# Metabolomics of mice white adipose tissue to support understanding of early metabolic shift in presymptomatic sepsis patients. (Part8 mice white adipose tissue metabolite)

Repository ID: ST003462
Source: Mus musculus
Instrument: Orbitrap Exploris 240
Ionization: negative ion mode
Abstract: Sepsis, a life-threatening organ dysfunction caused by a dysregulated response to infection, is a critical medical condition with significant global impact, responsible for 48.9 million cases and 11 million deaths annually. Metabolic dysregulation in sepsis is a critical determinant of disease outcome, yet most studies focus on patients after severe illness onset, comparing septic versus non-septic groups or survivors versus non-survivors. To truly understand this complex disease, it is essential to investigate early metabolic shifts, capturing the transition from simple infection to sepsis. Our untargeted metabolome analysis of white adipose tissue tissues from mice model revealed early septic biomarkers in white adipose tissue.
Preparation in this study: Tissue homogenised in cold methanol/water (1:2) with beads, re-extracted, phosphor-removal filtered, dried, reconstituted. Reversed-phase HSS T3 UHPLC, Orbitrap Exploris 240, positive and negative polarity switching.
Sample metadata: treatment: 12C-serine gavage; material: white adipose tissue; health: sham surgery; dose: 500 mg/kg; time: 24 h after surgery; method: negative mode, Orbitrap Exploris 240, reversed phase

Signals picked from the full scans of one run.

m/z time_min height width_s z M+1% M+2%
442.155 5.53 6.4e4 2 - - -
503.152 5.53 6.3e4 3 - - -
316.018 5.53 5.4e4 3 - - -
392.146 5.53 5.1e4 3 - - -
593.107 5.53 4.5e4 3 - - -
334.096 5.53 4.2e4 4 - - -
454.027 5.53 4.1e4 5 - - -
543.970 5.53 3.9e4 4 - - -
453.954 5.53 3.4e4 5 - - -
431.037 5.54 1.2e5 3 - - -
298.985 5.54 1.2e5 5 - - -
330.022 5.54 1.2e5 3 - - -
334.035 5.54 9.1e4 3 - - -
355.076 5.54 8.8e4 4 - - -
332.964 5.54 7.0e4 5 - - -
511.148 5.54 5.9e4 3 - - -
319.994 5.54 5.0e4 5 - - -
580.911 5.54 4.1e4 5 - - -
146.935 5.54 3.8e4 96 - - -
161.046 5.54 3.3e4 27 - - -
252.997 5.54 3.0e4 5 - - -
256.955 5.55 1.4e5 43 - - -
349.868 5.55 1.0e5 19 - - -
92.920 5.55 9.5e4 4 - - -
375.003 5.55 8.0e4 5 - - -
339.838 5.55 8.0e4 6 - - -
210.950 5.55 4.4e4 69 - - -
465.983 5.55 4.1e4 5 - - -
341.836 5.55 3.9e4 8 - - -
609.913 5.55 3.9e4 5 - - -
124.886 5.55 3.6e4 8 - - -
228.960 5.55 3.5e4 13 - - -
257.913 5.56 8.3e4 66 - - -
136.872 5.56 5.2e4 6 - - -
158.847 5.56 4.3e4 14 - - -
134.988 5.58 9.0e4 56 - - -
203.844 5.58 4.0e4 64 - - -
259.816 5.58 3.8e4 61 - - -
255.822 5.59 8.5e4 57 - - -
246.965 5.59 5.3e4 42 - - -
274.960 5.59 3.1e4 15 - - -
141.913 5.60 4.8e4 80 - - -
187.873 5.61 1.3e5 45 - - -
199.899 5.61 1.1e5 41 - - -
123.878 5.61 1.1e5 66 - - -
195.811 5.61 9.8e4 22 - - -
242.887 5.61 8.6e4 56 - - -
85.947 5.61 7.8e4 6 - - -
119.908 5.61 7.6e4 4 - - -
153.913 5.61 6.9e4 37 - - -
122.894 5.61 6.6e4 67 - - -
171.879 5.61 4.8e4 49 - - -
130.936 5.61 4.0e4 10 - - -
275.918 5.61 3.8e4 8 - - -
173.876 5.61 3.8e4 40 - - -
145.881 5.61 3.7e4 20 - - -
227.902 5.61 3.5e4 41 - - -
169.907 5.61 3.2e4 33 - - -
217.871 5.61 3.2e4 8 - - -
211.831 5.61 3.1e4 13 - - -
237.931 5.61 3.1e4 7 - - -
257.857 5.61 2.8e4 9 - - -
463.792 5.61 2.7e4 33 - - -
357.089 5.62 8.0e4 3 - - -
466.793 5.65 4.2e4 37 - - -
317.973 5.67 4.0e4 4 - - -
265.851 5.69 7.3e4 67 - - -
344.866 5.69 3.0e4 43 - - -
197.808 5.70 1.0e5 22 - - -
199.805 5.70 5.6e4 27 - - -
163.897 5.72 2.9e4 18 - - -
185.884 5.73 5.0e4 67 - - -
496.790 5.73 3.7e4 22 - - -
309.857 5.75 3.7e4 40 - - -
455.787 5.75 3.1e4 39 - - -
100.953 5.75 2.9e4 91 - - -
247.885 5.75 2.7e4 42 - - -
465.787 5.76 7.8e4 38 - - -
189.870 5.78 8.3e4 49 - - -
226.900 5.78 6.2e4 67 - - -
265.890 5.78 4.9e4 21 - - -
342.968 5.79 1.3e5 2 - - -
308.989 5.79 9.8e4 3 - - -
344.965 5.79 8.8e4 2 - - -
317.020 5.79 5.7e4 3 - - -
257.819 5.80 7.7e4 59 - - -
267.848 5.82 4.8e4 65 - - -
498.785 5.83 3.8e4 45 - - -
143.884 5.85 5.3e4 49 - - -
223.840 5.85 3.8e4 66 - - -
656.715 5.86 9.0e4 36 - - -
611.717 5.86 4.5e4 28 - - -
133.907 5.87 1.1e5 46 - - -
119.908 5.87 6.7e4 3 - - -
227.879 5.87 2.8e4 31 - - -
453.786 5.89 7.6e4 50 - - -
275.880 5.89 6.2e4 83 - - -
214.880 5.92 4.1e4 91 - - -
552.724 5.93 2.9e4 37 - - -
280.869 5.94 2.8e4 29 - - -
